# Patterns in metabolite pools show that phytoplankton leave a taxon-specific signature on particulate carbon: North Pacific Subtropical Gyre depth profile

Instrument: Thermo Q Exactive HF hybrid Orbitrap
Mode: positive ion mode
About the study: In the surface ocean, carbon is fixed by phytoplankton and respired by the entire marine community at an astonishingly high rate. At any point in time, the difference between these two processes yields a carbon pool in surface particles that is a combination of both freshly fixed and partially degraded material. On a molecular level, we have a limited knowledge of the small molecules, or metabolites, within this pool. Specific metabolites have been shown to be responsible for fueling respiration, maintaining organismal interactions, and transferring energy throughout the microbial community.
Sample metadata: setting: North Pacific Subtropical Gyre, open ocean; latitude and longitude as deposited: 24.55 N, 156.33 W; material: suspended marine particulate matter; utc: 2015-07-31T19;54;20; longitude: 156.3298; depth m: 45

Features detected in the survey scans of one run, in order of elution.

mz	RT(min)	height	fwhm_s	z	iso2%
295.139	2.11	5.2e4	3	-	-
124.041	2.11	4.6e5	7	-	-
171.102	2.11	5.6e4	2	-	-
117.074	2.12	4.5e4	10	-	-
298.097	2.12	2.4e5	3	-	-
275.113	2.13	1.4e5	10	-	-
314.092	2.13	1.1e5	3	-	-
315.105	2.13	8.2e4	10	-	-
126.006	2.13	4.2e4	3	-	-
216.096	2.14	1.7e5	21	-	-
141.047	2.14	4.2e5	2	-	-
129.055	2.14	3.2e5	1	-	-
145.050	2.14	3.0e5	1	-	-
115.039	2.14	2.6e5	1	-	-
141.055	2.14	8.6e4	4	-	-
196.126	2.14	8.5e4	3	-	-
157.086	2.14	8.4e4	7	-	-
171.102	2.14	6.7e4	5	-	-
138.907	2.14	6.6e4	4	-	-
132.102	2.14	4.9e4	17	-	-
144.138	2.14	4.0e4	6	-	-
227.089	2.15	5.4e4	3	-	-
214.064	2.16	7.2e4	11	-	-
393.174	2.16	5.9e4	9	-	-
151.098	2.16	3.9e4	8	-	-
358.208	2.16	7.1e4	3	-	-
363.163	2.16	6.3e4	4	-	-
110.522	2.17	1.5e5	2	-	-
204.088	2.17	7.5e4	3	-	-
137.071	2.17	5.6e4	5	-	-
213.135	2.18	3.9e4	3	-	-
227.176	2.19	8.4e4	4	-	-
413.267	2.19	4.3e4	7	-	-
127.050	2.19	1.6e5	2	-	-
111.969	2.21	7.1e4	163	-	-
127.050	2.22	1.9e5	3	-	-
171.102	2.22	4.8e4	3	-	-
214.064	2.24	7.3e4	13	-	-
399.347	2.24	4.2e4	37	-	-
97.515	2.24	4.2e4	9	-	-
271.115	2.25	3.5e5	3	1	-
110.522	2.25	1.8e5	5	-	-
266.160	2.25	9.3e4	3	-	-
249.133	2.25	8.0e4	3	-	-
294.191	2.25	6.3e4	3	-	-
338.181	2.25	5.5e4	3	-	-
123.092	2.26	4.1e4	10	-	-
229.107	2.26	5.5e4	10	-	-
131.534	2.26	5.1e4	25	-	-
127.050	2.27	1.7e5	1	-	-
157.086	2.27	6.6e4	3	-	-
171.101	2.27	5.7e4	1	-	-
138.055	2.27	4.5e4	22	-	-
160.072	2.28	5.6e4	129	-	-
187.119	2.29	4.7e4	11	-	-
196.550	2.29	4.4e4	19	-	-
118.062	2.29	4.2e4	6	-	-
180.124	2.29	3.9e4	5	-	-
110.522	2.29	1.9e5	3	-	-
171.102	2.29	6.0e4	3	-	-
200.992	2.29	4.3e4	9	-	-
99.014	2.31	4.2e4	13	-	-
245.186	2.32	1.5e5	7	-	-
269.211	2.32	3.9e4	15	-	-
283.263	2.32	6.2e4	144	-	-
148.019	2.33	4.0e4	5	-	-
147.100	2.34	4.4e5	1	-	-
142.054	2.34	4.1e4	1	-	-
214.115	2.35	7.9e4	3	-	-
216.096	2.36	1.8e5	23	-	-
183.989	2.36	7.5e4	8	-	-
157.109	2.36	6.3e4	138	-	-
243.183	2.36	4.7e4	4	-	-
124.042	2.36	4.0e5	5	-	-
164.101	2.36	9.8e4	4	-	-
174.070	2.36	7.0e4	3	-	-
129.055	2.36	6.1e4	12	-	-
133.086	2.36	5.9e4	6	-	-
180.119	2.36	5.5e4	3	-	-
144.138	2.36	4.1e4	4	-	-
95.546	2.36	4.0e4	5	-	-
166.136	2.37	4.2e5	3	-	-
197.123	2.37	1.3e5	3	-	-
163.117	2.37	6.4e4	4	-	-
181.127	2.37	2.8e5	4	-	-
164.126	2.37	2.6e5	3	-	-
134.094	2.37	6.1e4	3	-	-
99.513	2.38	4.8e4	17	-	-
127.050	2.38	1.9e5	10	-	-
519.140	2.38	4.3e4	4	-	-
214.115	2.39	7.5e4	6	-	-
151.092	2.39	5.5e4	17	-	-
148.080	2.39	4.3e4	84	-	-
413.267	2.39	4.1e4	8	-	-
295.166	2.39	6.4e4	5	-	-
120.024	2.39	5.5e4	109	-	-
213.078	2.40	3.9e4	2	-	-
110.522	2.40	2.0e5	11	-	-
171.102	2.40	6.8e4	4	-	-
157.029	2.41	4.2e4	12	-	-
132.066	2.43	1.9e5	153	-	-
347.168	2.43	7.9e4	4	-	-
124.051	2.44	5.7e4	105	-	-
433.531	2.44	4.4e4	4	-	-
97.515	2.44	4.2e4	10	-	-
189.959	2.44	4.2e4	15	-	-
124.044	2.44	1.3e5	24	-	-
204.098	2.45	3.9e4	12	-	-
145.050	2.45	3.1e5	2	-	-
129.055	2.45	2.2e5	2	-	-
190.073	2.45	2.1e5	4	-	-
115.039	2.45	1.9e5	3	-	-
265.155	2.46	7.8e4	6	-	-
147.067	2.47	8.5e4	7	-	-
171.102	2.47	7.0e4	4	-	-
232.120	2.47	6.8e4	3	-	-
299.258	2.47	4.9e4	41	-	-
118.062	2.47	4.1e4	11	-	-
199.133	2.47	3.9e4	16	-	-
111.044	2.48	4.3e5	3	-	-
129.055	2.48	1.7e5	1	-	-
130.134	2.48	1.5e5	160	-	-
180.575	2.48	6.4e4	6	-	-
94.546	2.49	2.4e5	9	-	-
158.129	2.49	4.4e4	95	-	-
210.019	2.50	4.6e4	29	-	-
413.267	2.50	3.9e4	2	-	-
110.522	2.50	1.9e5	3	-	-
152.057	2.51	1.1e5	4	-	-
127.050	2.52	1.7e5	4	-	-
180.574	2.52	5.6e4	7	-	-
238.130	2.52	5.1e4	115	-	-
157.061	2.52	4.7e4	18	-	-
110.522	2.53	2.1e5	3	-	-
151.098	2.54	4.3e4	11	-	-
211.062	2.54	3.9e4	6	-	-
136.076	2.54	3.9e4	18	-	-
196.550	2.54	4.5e4	10	-	-
144.138	2.54	4.4e4	22	-	-
96.069	2.54	4.1e4	2	-	-
127.050	2.55	2.1e5	9	-	-
105.066	2.55	6.2e4	108	-	-
214.064	2.55	6.1e4	16	-	-
159.969	2.57	2.4e5	117	-	-
129.055	2.57	7.8e4	3	-	-
171.102	2.57	7.2e4	8	-	-
195.138	2.57	4.2e4	13	-	-
245.186	2.58	1.4e5	5	-	-
142.052	2.58	9.1e4	5	-	-
129.128	2.58	4.3e4	16	-	-
295.166	2.59	7.5e4	5	-	-
213.149	2.59	4.3e4	20	-	-
290.160	2.59	2.8e5	4	1	-
141.959	2.59	2.3e5	146	-	-
94.546	2.60	2.3e5	12	-	-
180.575	2.61	7.9e4	8	-	-
113.035	2.61	4.2e4	2	-	-
110.522	2.62	2.2e5	3	-	-
206.068	2.62	1.1e5	4	-	-
191.031	2.62	4.8e4	2	-	-
148.019	2.62	4.2e4	21	-	-
113.024	2.63	3.4e5	1	-	-
145.050	2.63	2.0e5	1	-	-
115.039	2.63	1.7e5	1	-	-
171.102	2.63	1.0e5	4	-	-
157.086	2.63	1.0e5	94	-	-
183.989	2.63	9.4e4	40	-	-
227.201	2.63	5.0e4	108	-	-
132.102	2.63	4.8e4	18	-	-
140.071	2.63	4.5e4	5	-	-
109.065	2.63	4.4e4	102	-	-
187.133	2.63	4.3e4	5	-	-
129.055	2.63	2.8e5	1	-	-
109.029	2.63	2.2e5	1	-	-
216.096	2.63	1.9e5	13	-	-
141.055	2.63	7.9e4	3	-	-
120.981	2.63	4.7e4	6	-	-
97.029	2.63	4.4e4	10	-	-
217.107	2.63	4.3e4	31	-	-
122.060	2.63	4.2e4	23	-	-
135.081	2.63	4.0e4	52	-	-
142.052	2.65	8.3e4	4	-	-
122.045	2.65	6.1e4	112	-	-
99.014	2.67	4.7e4	8	-	-
159.102	2.68	4.6e4	5	-	-
213.185	2.68	4.3e4	8	-	-
202.082	2.68	4.3e4	37	-	-
216.096	2.70	1.6e5	5	-	-
370.695	2.70	1.0e5	4	2	-
180.575	2.70	7.4e4	4	-	-
118.062	2.71	4.1e4	13	-	-
171.102	2.72	6.8e4	2	-	-
129.055	2.72	1.6e5	1	-	-
115.039	2.72	1.5e5	1	-	-
142.052	2.72	7.1e4	7	-	-
214.115	2.72	6.4e4	3	-	-
232.120	2.72	5.0e4	3	-	-
303.142	2.73	1.3e5	4	-	-
298.186	2.73	1.2e5	4	-	-
102.067	2.73	1.2e5	151	-	-
281.160	2.74	9.5e4	4	-	-
326.218	2.74	7.6e4	4	-	-
180.575	2.74	5.7e4	6	-	-
216.095	2.75	1.9e5	9	-	-
339.165	2.75	4.9e4	6	-	-
252.029	2.75	3.9e4	6	-	-
141.047	2.76	3.2e5	2	-	-
361.147	2.76	2.2e5	5	1	-
145.050	2.76	1.9e5	1	-	-
109.029	2.76	1.6e5	1	-	-
129.055	2.76	1.3e5	1	-	-
384.223	2.76	1.1e5	6	-	-
444.163	2.76	7.4e4	4	-	-
101.035	2.76	6.3e4	169	-	-
269.211	2.76	4.4e4	37	-	-
129.979	2.76	3.9e4	14	-	-
110.522	2.77	2.1e5	26	-	-
100.087	2.77	6.3e5	172	-	-
104.035	2.77	1.5e5	125	-	-
117.103	2.77	1.3e5	161	-	-
92.035	2.77	1.2e5	149	-	-
103.051	2.78	3.6e5	185	-	-
142.052	2.78	6.2e4	3	-	-
356.192	2.78	1.7e5	6	-	-
388.254	2.78	1.6e5	4	-	-
371.228	2.78	7.8e4	3	-	-
393.210	2.78	6.2e4	4	-	-
94.546	2.79	2.1e5	4	-	-
171.102	2.79	6.6e4	4	-	-
173.081	2.79	4.7e4	53	-	-
416.286	2.80	5.0e4	4	-	-
187.133	2.80	4.1e4	4	-	-
213.185	2.80	4.0e4	29	-	-
149.941	2.80	3.9e4	3	-	-
355.196	2.82	6.1e4	7	-	-
400.254	2.82	5.7e4	5	-	-
372.223	2.82	9.6e4	7	-	-
377.178	2.82	9.4e4	7	-	-
295.165	2.82	4.1e4	3	-	-
120.056	2.83	4.4e4	136	-	-
146.129	2.84	7.3e4	137	-	-
141.091	2.84	1.3e5	166	-	-
159.031	2.84	1.1e5	147	-	-
214.115	2.84	7.8e4	10	-	-
171.102	2.84	6.8e4	3	-	-
237.170	2.84	5.3e4	4	-	-
277.098	2.84	4.9e4	16	-	-
354.033	2.84	3.9e4	3	-	-
194.060	2.84	3.9e4	5	-	-
197.117	2.84	3.9e4	6	-	-
284.140	2.85	1.7e5	4	-	-
180.575	2.85	6.5e4	8	-	-
173.117	2.85	5.3e4	34	-	-
161.092	2.85	7.8e4	121	-	-
433.532	2.85	7.2e4	29	-	-
142.052	2.85	5.6e4	2	-	-
143.101	2.85	5.5e4	138	-	-
201.135	2.85	3.9e4	20	-	-
113.108	2.86	5.5e5	166	1	-
127.087	2.86	5.3e5	159	-	-
133.097	2.86	3.9e5	143	-	-
118.050	2.86	2.2e5	147	-	-
91.051	2.86	1.8e5	127	-	-
160.023	2.86	8.3e4	142	-	-
177.087	2.86	7.6e4	76	-	-
142.996	2.86	6.0e4	44	-	-
189.135	2.86	5.9e4	53	-	-
125.108	2.86	4.5e4	36	-	-
150.040	2.86	4.4e4	38	-	-
197.104	2.87	2.7e5	157	-	-
123.044	2.87	5.0e4	3	-	-
179.093	2.87	6.0e5	151	-	-
173.092	2.87	7.8e4	117	-	-
153.077	2.87	7.1e4	159	-	-
199.097	2.87	4.2e4	10	-	-
213.135	2.87	3.9e4	19	-	-
100.040	2.88	4.5e5	151	-	-
216.095	2.88	2.0e5	17	-	-
171.102	2.88	6.7e4	5	-	-
117.074	2.88	4.3e4	16	-	-
96.053	2.88	3.4e5	71	-	-
183.138	2.88	4.3e4	7	-	-
154.061	2.89	5.5e4	126	-	-
402.234	2.90	5.6e4	2	-	-
313.128	2.90	4.5e4	5	-	-
131.974	2.90	4.1e5	143	-	-
448.351	2.90	8.3e4	56	-	-
119.045	2.91	6.7e4	140	-	-
204.098	2.91	4.4e4	7	-	-
255.232	2.91	7.4e4	164	-	-
176.103	2.91	7.0e4	134	-	-
145.050	2.92	6.7e5	1	-	-
123.056	2.92	6.4e5	1	-	-
99.045	2.92	5.6e5	1	-	-
113.024	2.92	5.5e5	1	-	-
210.059	2.92	5.1e5	164	1	-
141.047	2.92	5.1e5	1	1	-
195.088	2.92	3.6e5	214	-	-
159.011	2.92	3.0e5	1	-	-
259.148	2.92	2.8e5	16	-	-
200.038	2.92	2.7e5	1	-	-
447.347	2.92	2.6e5	179	-	-
126.055	2.92	2.6e5	1	-	-
217.089	2.92	2.4e5	146	-	-
216.096	2.92	2.2e5	17	-	-
124.040	2.92	2.0e5	1	-	-
110.060	2.92	1.9e5	2	-	-
114.055	2.92	1.7e5	133	-	-
96.045	2.92	1.6e5	5	-	-
125.060	2.92	1.5e5	1	-	-
128.071	2.92	1.5e5	7	-	-
112.076	2.92	1.4e5	152	-	-
143.070	2.92	1.4e5	2	-	-
97.029	2.92	1.2e5	1	-	-
169.122	2.92	1.0e5	24	-	-
155.070	2.92	9.3e4	16	-	-
144.066	2.92	9.0e4	4	-	-
169.086	2.92	8.5e4	73	-	-
112.040	2.92	8.4e4	70	-	-
183.102	2.92	8.3e4	161	-	-
273.127	2.92	7.9e4	48	-	-
130.050	2.92	7.8e4	126	-	-
138.055	2.92	7.8e4	11	-	-
137.060	2.92	7.5e4	43	-	-
96.056	2.92	6.9e4	60	-	-
142.086	2.92	6.5e4	114	-	-
185.117	2.92	6.4e4	33	-	-
139.087	2.92	6.2e4	128	-	-
197.154	2.92	6.0e4	144	-	-
151.075	2.92	5.7e4	127	-	-
140.071	2.92	5.3e4	7	-	-
153.102	2.92	5.1e4	5	-	-
151.112	2.92	4.6e4	47	-	-
181.086	2.92	4.6e4	5	-	-
298.159	2.92	4.6e4	5	-	-
197.117	2.92	4.5e4	33	-	-
158.081	2.92	4.5e4	2	-	-
199.133	2.92	4.4e4	27	-	-
133.086	2.92	4.3e4	11	-	-
213.149	2.92	4.3e4	31	-	-
137.096	2.92	4.2e4	4	-	-
151.092	2.92	3.9e4	4	-	-
339.165	2.93	5.0e4	8	-	-
102.075	2.94	1.4e5	176	-	-
170.093	2.94	2.9e5	148	-	-
163.071	2.94	1.8e5	114	-	-
96.081	2.94	1.3e5	135	-	-
141.066	2.94	1.2e5	149	-	-
214.064	2.94	7.9e4	19	-	-
226.975	2.94	7.6e4	68	-	-
180.575	2.94	6.2e4	7	-	-
180.096	2.94	5.8e4	120	-	-
200.103	2.94	4.8e4	35	-	-
175.108	2.94	4.4e4	2	-	-
118.062	2.94	4.3e4	14	-	-
127.050	2.95	2.3e5	56	-	-
186.087	2.95	1.4e5	122	-	-
188.103	2.95	1.2e5	99	-	-
104.090	2.95	6.3e4	100	-	-
153.066	2.95	4.9e4	110	-	-
137.107	2.95	4.5e4	4	-	-
156.077	2.96	2.2e5	166	-	-
132.085	2.96	2.0e5	135	-	-
183.124	2.96	1.7e5	161	-	-
250.137	2.96	1.2e5	4	-	-
146.093	2.96	1.2e5	76	-	-
114.103	2.96	8.4e4	160	-	-
172.072	2.96	7.5e4	126	-	-
118.098	2.96	7.2e4	153	-	-
149.056	2.96	6.0e4	128	-	-
171.076	2.96	5.6e4	98	-	-
190.119	2.96	4.9e4	91	-	-
433.030	2.97	2.2e5	72	-	-
145.097	2.97	2.1e5	138	-	-
175.071	2.97	8.1e4	111	-	-
91.059	2.97	7.4e4	130	-	-
112.967	2.97	6.7e4	166	-	-
292.176	2.97	5.6e4	4	-	-
202.082	2.97	4.6e4	43	-	-
299.258	2.97	4.6e4	80	-	-
326.181	2.97	4.0e4	2	-	-
137.065	2.98	4.7e4	3	-	-
399.347	2.98	4.0e4	27	-	-
195.102	2.98	3.9e4	16	-	-
142.052	2.99	5.9e4	15	-	-
222.698	2.99	4.6e4	97	-	-
170.985	2.99	7.0e4	122	-	-
92.071	2.99	7.0e4	128	-	-
182.093	2.99	6.1e4	132	-	-
120.085	2.99	5.5e4	125	-	-
157.029	2.99	4.2e4	4	-	-
195.138	2.99	4.2e4	48	-	-
184.072	2.99	3.9e4	28	-	-
99.045	3.00	3.9e5	5	-	-
111.044	3.00	3.8e5	3	-	-
128.107	3.00	3.0e5	254	-	-
174.088	3.00	1.2e5	140	-	-
132.077	3.00	9.4e4	138	-	-
171.102	3.00	6.4e4	6	-	-
102.971	3.00	5.0e4	16	-	-
